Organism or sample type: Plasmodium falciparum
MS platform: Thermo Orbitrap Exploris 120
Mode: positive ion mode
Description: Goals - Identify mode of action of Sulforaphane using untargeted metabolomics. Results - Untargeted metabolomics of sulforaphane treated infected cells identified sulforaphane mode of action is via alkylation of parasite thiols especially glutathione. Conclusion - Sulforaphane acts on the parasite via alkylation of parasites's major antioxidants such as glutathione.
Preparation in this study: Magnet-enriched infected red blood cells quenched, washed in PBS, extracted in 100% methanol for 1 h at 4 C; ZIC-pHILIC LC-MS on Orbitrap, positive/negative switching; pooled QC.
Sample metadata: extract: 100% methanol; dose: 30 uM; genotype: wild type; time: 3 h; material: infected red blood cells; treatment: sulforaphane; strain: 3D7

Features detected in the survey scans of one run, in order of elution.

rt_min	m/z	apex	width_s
19.88	453.382	2.5e5	27
19.95	340.246	4.3e5	34
20.01	340.273	3.2e5	29
20.05	679.481	5.5e5	60
20.09	88.076	1.1e6	25
20.17	227.168	4.5e5	31
20.18	144.982	2.6e6	10
20.26	74.096	8.5e5	11
20.26	227.168	4.5e5	19
20.32	146.980	1.2e6	27
20.35	88.076	1.1e6	13
20.37	162.149	1.7e6	10
20.37	75.613	1.3e6	30
20.37	679.550	4.6e5	6
20.38	340.273	4.5e5	38
20.43	679.481	5.0e5	7
20.43	340.248	4.7e5	11
20.44	227.169	5.0e5	19
20.46	340.246	4.8e5	23
20.47	104.107	4.3e5	4
20.50	88.076	1.1e6	13
20.53	162.149	2.1e6	13
20.61	679.542	3.5e5	9
20.69	100.112	7.0e5	6
20.70	227.168	4.3e5	26
20.76	88.076	1.0e6	20
20.86	679.462	2.5e5	17
20.89	162.149	2.6e6	6
